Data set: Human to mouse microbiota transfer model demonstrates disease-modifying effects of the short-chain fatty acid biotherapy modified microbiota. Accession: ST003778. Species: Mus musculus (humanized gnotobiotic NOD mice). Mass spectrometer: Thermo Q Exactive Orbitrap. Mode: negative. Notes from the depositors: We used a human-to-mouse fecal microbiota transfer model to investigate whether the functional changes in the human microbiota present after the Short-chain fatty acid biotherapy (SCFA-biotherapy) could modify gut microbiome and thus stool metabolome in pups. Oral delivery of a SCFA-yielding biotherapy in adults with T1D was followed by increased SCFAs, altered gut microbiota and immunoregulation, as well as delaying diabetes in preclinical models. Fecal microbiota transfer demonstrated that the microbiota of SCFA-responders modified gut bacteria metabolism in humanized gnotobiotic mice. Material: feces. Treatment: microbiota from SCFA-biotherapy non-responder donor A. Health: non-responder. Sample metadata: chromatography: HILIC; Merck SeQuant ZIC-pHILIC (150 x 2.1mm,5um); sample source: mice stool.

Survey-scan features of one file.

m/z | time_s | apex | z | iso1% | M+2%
182.0127 | 759 | 3.3e5 | - | - | -
155.0018 | 759 | 3.3e5 | - | - | -
198.0391 | 759 | 3.3e5 | - | - | -
333.0641 | 759 | 2.7e5 | - | - | -
215.0326 | 759 | 2.7e5 | - | - | -
111.0198 | 759 | 2.7e5 | - | - | -
330.0606 | 760 | 2.6e6 | 1 | 15 | -
213.0879 | 760 | 8.7e5 | - | - | -
120.0697 | 760 | 6.8e5 | - | - | -
352.0424 | 760 | 6.1e5 | - | - | -
236.0773 | 760 | 3.4e5 | - | - | -
411.0880 | 760 | 2.8e5 | - | - | -
268.0822 | 761 | 1.4e6 | - | - | -
381.1389 | 761 | 1.4e6 | 1 | 23 | -
245.0430 | 761 | 8.1e5 | - | - | -
283.0935 | 761 | 6.2e5 | - | - | -
89.0241 | 761 | 5.1e5 | - | - | -
158.0820 | 761 | 4.7e5 | - | - | -
276.1387 | 761 | 3.9e5 | - | - | -
124.0014 | 761 | 3.4e5 | - | - | -
245.1027 | 761 | 2.8e5 | - | - | -
282.0837 | 762 | 1.3e6 | - | - | -
201.0769 | 762 | 1.2e6 | - | - | -
368.1273 | 762 | 1.1e6 | - | - | -
266.0778 | 762 | 8.2e5 | - | - | -
168.0775 | 762 | 7.6e5 | - | - | -
252.0879 | 762 | 7.5e5 | - | - | -
297.1203 | 762 | 5.9e5 | - | - | -
403.1213 | 762 | 5.2e5 | - | - | -
218.1031 | 762 | 4.2e5 | - | - | -
278.0451 | 762 | 3.7e5 | - | - | -
341.0888 | 762 | 3.6e5 | - | - | -
369.1659 | 762 | 3.2e5 | - | - | -
144.0300 | 762 | 3.0e5 | - | - | -
309.0821 | 762 | 2.8e5 | - | - | -
303.1194 | 763 | 2.8e6 | 1 | 16 | -
175.0609 | 763 | 1.6e6 | - | - | -
287.0522 | 763 | 1.4e6 | - | - | -
154.0619 | 763 | 1.2e6 | - | - | -
281.0879 | 763 | 8.6e5 | - | - | -
151.0609 | 763 | 4.8e5 | - | - | -
192.0592 | 763 | 3.4e5 | - | - | -
343.1024 | 764 | 9.9e5 | - | - | -
373.1249 | 764 | 6.3e5 | - | - | -
330.1313 | 764 | 5.1e5 | - | - | -
234.0356 | 764 | 5.0e5 | - | - | -
199.0280 | 764 | 4.5e5 | - | - | -
171.0660 | 764 | 4.2e5 | - | - | -
255.0983 | 764 | 3.7e5 | - | - | -
321.0282 | 764 | 3.7e5 | - | - | -
377.1082 | 764 | 2.9e5 | - | - | -
94.9804 | 765 | 2.0e6 | - | - | -
140.9779 | 765 | 1.8e6 | - | - | -
273.1090 | 765 | 1.1e6 | - | - | -
391.1355 | 765 | 1.0e6 | - | - | -
298.1050 | 765 | 4.3e5 | - | - | -
286.1882 | 765 | 3.1e5 | - | - | -
178.0718 | 766 | 2.7e6 | 1 | 9 | -
206.9496 | 766 | 2.2e6 | - | - | -
196.0723 | 766 | 9.2e5 | - | - | -
220.0284 | 766 | 6.1e5 | - | - | -
287.1248 | 766 | 4.1e5 | - | - | -
321.0650 | 766 | 3.6e5 | - | - | -
148.0437 | 766 | 2.9e5 | - | - | -
300.0074 | 766 | 2.7e5 | - | - | -
347.1105 | 767 | 1.6e6 | - | - | -
169.0174 | 767 | 4.4e5 | - | - | -
152.0827 | 767 | 4.3e5 | - | - | -
156.0776 | 768 | 6.1e5 | - | - | -
288.0717 | 768 | 5.6e5 | - | - | -
355.1500 | 768 | 4.7e5 | - | - | -
110.0245 | 768 | 3.9e5 | - | - | -
218.0540 | 768 | 3.6e5 | - | - | -
449.1311 | 768 | 6.5e5 | - | - | -
379.1240 | 768 | 3.6e5 | - | - | -
345.1660 | 768 | 3.6e5 | - | - | -
277.0921 | 768 | 3.5e5 | - | - | -
194.0432 | 769 | 1.5e6 | - | - | -
299.0882 | 769 | 6.2e5 | - | - | -
173.0645 | 769 | 5.6e5 | - | - | -
224.0671 | 769 | 4.3e5 | - | - | -
387.1107 | 769 | 3.6e5 | - | - | -
263.0965 | 770 | 1.3e6 | 1 | 23 | -
154.0144 | 770 | 1.1e6 | - | - | -
193.0714 | 770 | 1.0e6 | - | - | -
122.0245 | 770 | 9.4e5 | - | - | -
275.0890 | 770 | 8.3e5 | - | - | -
271.0815 | 770 | 7.5e5 | - | - | -
167.0130 | 771 | 1.1e6 | - | - | -
302.0876 | 771 | 8.8e5 | - | - | -
118.0508 | 771 | 6.8e5 | - | - | -
296.0998 | 771 | 6.1e5 | - | - | -
161.0562 | 771 | 5.1e5 | - | - | -
334.8958 | 771 | 4.7e5 | - | - | -
221.0457 | 771 | 3.3e5 | - | - | -
217.0462 | 772 | 2.4e6 | - | - | -
190.0719 | 772 | 2.3e6 | - | - | -
284.0751 | 772 | 1.9e6 | - | - | -
405.0703 | 772 | 8.1e5 | - | - | -
294.9031 | 772 | 7.6e5 | - | - | -
